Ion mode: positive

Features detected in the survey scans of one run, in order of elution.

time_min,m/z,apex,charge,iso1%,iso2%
4.08,1070.143,1.7e1,-,-,-
4.09,612.167,4.4e1,-,-,-
4.09,293.069,3.7e1,-,-,-
4.09,596.189,3.4e1,-,-,-
4.12,128.955,2.2e1,-,-,-
4.12,169.051,1.8e1,-,-,-
4.13,1066.163,2.3e1,-,-,-
4.13,666.081,7.1e0,-,-,-
4.13,159.105,2.3e1,-,-,-
4.14,591.613,3.1e1,-,-,-
4.14,570.309,9.6e0,-,-,-
4.15,1151.295,3.1e1,-,-,-
4.15,566.367,2.2e1,-,-,-
4.15,708.074,1.1e1,-,-,-
4.16,619.080,3.6e1,-,-,-
4.16,1185.251,3.0e1,-,-,-
4.16,708.087,1.5e1,-,-,-
4.17,584.129,1.7e1,-,-,-
4.19,181.049,5.2e1,-,-,-
4.19,186.960,1.4e1,-,-,-
4.19,158.003,1.4e1,-,-,-
4.19,1160.334,9.1e0,-,-,-
4.22,141.961,2.8e1,-,-,-
4.22,114.972,9.8e0,-,-,-
4.23,130.968,2.8e1,-,-,-
4.23,758.221,1.1e1,-,-,-
4.24,593.154,3.7e1,-,-,-
4.24,612.156,3.3e1,-,-,-
4.25,235.557,4.1e1,-,-,-
4.25,112.966,6.5e0,-,-,-
4.26,171.995,6.1e0,-,-,-
4.27,633.122,3.5e1,-,-,-
4.27,1190.345,1.9e1,-,-,-
4.27,1227.250,1.5e1,-,-,-
4.28,651.089,4.3e1,-,-,-
4.28,1837.397,3.6e1,-,-,-
4.28,597.829,3.3e1,-,-,-
4.29,618.149,1.7e1,-,-,-
4.30,635.129,7.4e0,-,-,-
4.31,594.154,2.9e1,-,-,-
4.32,279.178,5.3e1,-,-,-
4.33,787.222,1.4e1,-,-,-
4.33,401.166,1.3e1,-,-,-
4.33,115.961,6.1e0,-,-,-
4.34,130.970,2.9e1,-,-,-
4.34,100.508,6.1e0,-,-,-
4.35,128.954,3.1e1,-,-,-
4.35,102.099,6.1e0,-,-,-
4.37,197.086,4.6e1,-,-,-
4.37,783.663,4.2e1,-,-,-
4.37,147.049,2.6e1,-,-,-
4.38,757.842,4.4e1,-,-,-
4.38,812.126,3.9e1,-,-,-
4.38,795.164,2.8e1,-,-,-
4.38,105.033,2.8e1,-,-,-
4.38,406.567,1.7e1,-,-,-
4.39,577.161,2.8e1,-,-,-
4.40,1545.393,4.0e1,-,-,-
4.41,679.103,5.3e1,-,-,-
4.41,464.136,3.5e1,-,-,-
4.41,842.135,2.7e1,-,-,-
4.42,786.211,4.8e1,-,-,-
4.42,840.129,3.9e1,-,-,-
4.42,647.164,3.8e1,-,-,-
4.42,1303.281,3.2e1,-,-,-
4.42,1302.275,2.4e1,-,-,-
4.42,844.149,1.5e1,-,-,-
4.42,825.154,1.1e1,-,-,-
4.43,629.202,3.7e1,-,-,-
4.43,100.513,6.1e0,-,-,-
4.44,219.101,4.1e1,-,-,-
4.45,248.974,1.0e1,-,-,-
4.45,110.019,8.1e0,-,-,-
4.46,130.973,3.0e1,-,-,-
4.46,528.292,8.4e0,-,-,-
4.48,736.748,4.5e1,3,145,-
4.50,111.021,2.8e1,-,-,-
4.51,374.232,3.7e1,-,-,-
4.51,778.112,1.1e1,-,-,-
4.52,577.154,5.2e1,-,-,-
4.52,128.951,3.4e1,-,-,-
4.52,111.983,1.4e1,-,-,-
4.52,102.096,9.1e0,-,-,-
4.52,115.969,8.1e0,-,-,-
4.52,597.184,3.0e1,-,-,-
4.52,1366.309,1.4e1,-,-,-
4.52,610.170,1.3e1,-,-,-
4.52,241.148,9.1e0,-,-,-
4.53,201.130,2.0e1,-,-,-
4.53,689.228,1.6e1,-,-,-
4.54,141.961,3.7e1,-,-,-
4.54,112.017,1.1e1,-,-,-
4.55,111.019,3.1e1,-,-,-
4.56,186.957,3.1e1,-,-,-
4.56,497.234,2.6e1,-,-,-
4.56,130.006,6.1e0,-,-,-
4.57,480.218,3.5e1,-,-,-
4.57,114.974,6.5e0,-,-,-
4.57,344.264,1.8e1,-,-,-
4.58,130.970,5.0e1,-,-,-
